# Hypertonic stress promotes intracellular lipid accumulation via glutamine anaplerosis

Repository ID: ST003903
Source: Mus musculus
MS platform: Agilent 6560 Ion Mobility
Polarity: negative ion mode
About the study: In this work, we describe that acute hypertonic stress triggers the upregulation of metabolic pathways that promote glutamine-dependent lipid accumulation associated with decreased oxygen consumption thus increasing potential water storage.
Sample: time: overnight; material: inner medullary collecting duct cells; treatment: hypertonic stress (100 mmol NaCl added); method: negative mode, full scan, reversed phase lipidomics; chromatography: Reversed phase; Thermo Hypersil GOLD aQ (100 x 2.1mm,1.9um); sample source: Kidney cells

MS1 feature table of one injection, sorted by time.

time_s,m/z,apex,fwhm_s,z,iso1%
540,303.0035,1.0e4,62,-,-
540,305.0041,9.4e3,11,-,-
541,279.0033,9.8e3,45,-,-
541,327.2899,7.7e3,7,-,-
542,377.0095,1.1e4,158,-,-
542,347.0100,9.3e3,11,-,-
542,294.9982,9.1e3,11,-,-
543,273.0098,1.2e4,34,-,-
543,297.0016,1.1e4,29,-,-
543,329.0058,9.5e3,86,-,-
544,337.0063,9.2e3,21,-,-
545,465.4308,1.9e4,15,1,33
545,379.0076,1.2e4,33,-,-
545,274.9992,9.8e3,83,-,-
545,641.0296,8.8e3,9,-,-
546,264.9910,1.0e4,132,-,-
546,271.0034,7.8e3,17,-,-
548,162.9824,9.7e3,39,-,-
548,218.9977,8.1e3,14,-,-
549,624.4240,2.1e4,10,1,36
550,315.0041,8.9e3,26,-,-
551,395.0116,1.1e4,237,-,-
553,369.0032,1.2e4,18,-,-
554,276.9965,1.2e4,20,-,-
554,244.9975,9.6e3,18,-,-
554,292.9996,8.9e3,6,-,-
554,329.0011,8.9e3,12,-,-
555,369.3007,1.3e4,8,-,-
555,677.4334,1.1e4,9,1,46
555,305.0070,9.4e3,9,-,-
557,270.9985,8.1e3,14,-,-
558,536.3714,1.4e4,8,-,-
558,335.0067,1.0e4,26,-,-
558,218.9875,8.1e3,30,-,-
559,295.0028,1.0e4,73,-,-
560,829.5920,1.3e4,20,1,66
560,451.0157,1.2e4,230,-,-
560,813.5978,1.1e4,10,-,-
560,457.0174,9.3e3,61,-,-
560,347.0084,8.7e3,9,-,-
560,243.0048,8.1e3,20,-,-
561,242.9893,1.4e4,65,-,-
561,445.0161,1.1e4,266,-,-
561,361.0088,1.1e4,101,-,-
561,230.9874,1.1e4,88,-,-
561,836.5643,1.1e4,15,-,-
561,305.0071,1.0e4,14,-,-
561,216.9911,9.4e3,187,-,-
561,315.0087,8.9e3,34,-,-
561,266.9876,8.4e3,18,-,-
562,297.0027,1.2e4,36,-,-
562,375.0058,1.2e4,139,-,-
562,387.0147,1.1e4,99,-,-
562,250.9943,9.9e3,18,-,-
562,327.0022,9.9e3,91,-,-
562,267.0058,9.9e3,18,-,-
562,1144.9256,8.5e3,147,-,-
563,254.9877,1.2e4,17,-,-
563,483.0177,1.2e4,158,-,-
563,299.0021,1.1e4,49,-,-
563,231.0037,1.0e4,88,-,-
563,244.9984,1.0e4,38,-,-
564,562.3872,1.3e4,16,1,40
564,331.0036,1.2e4,148,-,-
564,241.0069,1.2e4,58,-,-
564,313.0062,1.2e4,263,-,-
564,264.9950,1.1e4,10,-,-
564,274.9987,9.8e3,17,-,-
564,637.0286,8.8e3,14,-,-
565,239.0067,7.7e3,13,-,-
566,271.0054,9.3e3,9,-,-
567,204.9907,1.6e4,328,-,-
568,296.9983,1.0e4,11,-,-
568,820.5686,9.9e3,15,1,60
568,329.0057,9.8e3,17,-,-
568,292.9992,9.4e3,18,-,-
569,369.0059,1.2e4,18,-,-
569,439.0137,1.0e4,290,-,-
569,276.9919,9.9e3,11,-,-
569,647.0328,9.7e3,324,-,-
569,775.0439,9.5e3,106,-,-
569,219.0038,8.4e3,30,-,-
570,563.0249,1.2e4,162,-,-
570,767.0444,1.0e4,242,-,-
570,769.0435,1.0e4,320,-,-
570,571.0280,9.9e3,124,-,-
570,205.0065,8.1e3,27,-,-
571,495.4412,1.5e4,19,-,-
571,479.0215,1.1e4,107,-,-
571,481.0176,1.1e4,192,-,-
571,493.0208,1.1e4,154,-,-
571,533.0229,1.1e4,348,-,-
571,737.0412,1.0e4,322,-,-
571,777.0431,9.0e3,260,-,-
571,823.0473,9.0e3,318,-,-
571,811.0478,8.9e3,322,-,-
571,809.0462,8.7e3,246,-,-
571,855.0497,8.3e3,202,-,-
571,853.0506,8.3e3,125,-,-
571,299.1495,8.2e3,12,-,-
571,911.0557,8.0e3,261,-,-
571,951.0587,7.6e3,330,-,-
572,862.5807,1.5e4,14,1,52
572,431.0138,1.2e4,248,-,-
572,805.0457,1.0e4,251,-,-
572,703.0396,1.0e4,148,-,-
572,479.4462,9.8e3,10,-,-
572,653.0346,9.8e3,309,-,-
572,685.0375,9.6e3,330,-,-
572,713.0376,9.6e3,320,-,-
572,827.0486,9.4e3,320,-,-
572,795.0452,9.4e3,158,-,-
572,749.0424,9.3e3,296,-,-
572,778.5022,9.2e3,15,-,-
572,799.0468,9.0e3,325,-,-
572,889.0536,8.1e3,323,-,-
572,907.0559,8.1e3,282,-,-
572,233.0037,8.0e3,77,-,-
572,953.0599,7.7e3,247,-,-
573,459.2293,1.3e4,10,-,-
573,265.1476,1.3e4,7,-,-
573,399.0116,1.2e4,351,-,-
573,527.0233,1.2e4,330,-,-
573,545.0234,1.1e4,327,-,-
573,541.0249,1.1e4,127,-,-
573,623.0313,1.1e4,323,-,-
573,683.0363,1.1e4,239,-,-
573,489.2713,1.1e4,12,-,-
573,185.0815,1.1e4,14,-,-
573,387.2017,1.1e4,15,-,-
573,641.0332,1.0e4,121,-,-
573,535.0214,1.0e4,325,-,-
573,741.0401,1.0e4,324,-,-
573,585.0266,1.0e4,216,-,-
573,681.0348,1.0e4,332,-,-
573,639.0340,1.0e4,292,-,-
573,721.0403,1.0e4,323,-,-
573,593.5131,9.8e3,18,-,-
573,781.0451,9.8e3,220,-,-
573,709.0368,9.7e3,326,-,-
573,761.0431,9.6e3,108,-,-
573,787.0446,9.5e3,245,-,-
573,837.0488,9.4e3,327,-,-
573,729.0404,9.4e3,332,-,-
573,797.0460,9.4e3,132,-,-
573,762.5086,9.4e3,14,-,-
573,635.0324,9.3e3,333,-,-
573,111.0450,9.2e3,27,-,-
573,793.0456,9.0e3,165,-,-
573,865.0515,8.9e3,321,-,-
573,445.2427,8.6e3,8,-,-
573,875.0526,8.4e3,247,-,-
573,861.0519,8.4e3,321,-,-
573,357.1894,8.2e3,26,-,-
573,917.0562,8.1e3,305,-,-
573,935.0574,8.0e3,321,-,-
573,991.0624,8.0e3,263,-,-
573,447.2225,8.0e3,5,-,-
573,931.0569,7.8e3,315,-,-
573,957.0595,7.6e3,253,-,-
574,311.1688,2.4e4,8,-,-
574,185.0277,2.1e4,8,-,-
574,865.5015,2.1e4,9,1,52
574,1270.7601,1.7e4,6,1,81
574,846.5851,1.2e4,13,1,56
574,917.5390,1.2e4,8,-,-
574,577.0270,1.1e4,151,-,-
574,543.0258,1.1e4,326,-,-
574,139.0069,1.1e4,7,-,-
574,659.0331,1.1e4,280,-,-
574,643.0331,1.1e4,118,-,-
574,657.0349,1.1e4,320,-,-
574,609.0298,1.1e4,230,-,-
574,485.0174,1.1e4,332,-,-
574,491.0187,1.0e4,175,-,-
574,705.0378,1.0e4,321,-,-
574,687.0369,1.0e4,262,-,-
574,127.0398,9.9e3,12,-,-
574,567.0236,9.7e3,197,-,-
574,803.0467,9.5e3,321,-,-
574,431.2278,9.5e3,17,-,-
574,553.4812,9.4e3,15,-,-
574,603.0304,9.4e3,129,-,-
574,783.0450,9.4e3,319,-,-
574,825.0483,9.3e3,308,-,-
574,807.0461,9.3e3,288,-,-
574,523.4714,9.1e3,28,-,-
574,129.0553,9.1e3,6,-,-
574,403.1969,8.9e3,14,-,-
574,881.0533,8.8e3,181,-,-
574,373.1857,8.8e3,25,-,-
574,817.0481,8.7e3,320,-,-
574,565.5170,8.7e3,22,-,-
574,879.0528,8.7e3,112,-,-
574,867.0521,8.6e3,332,-,-
574,415.2327,8.6e3,13,-,-
574,869.0516,8.5e3,134,-,-
574,461.2366,8.4e3,7,-,-
574,287.1170,8.4e3,6,-,-
574,893.0543,8.3e3,250,-,-
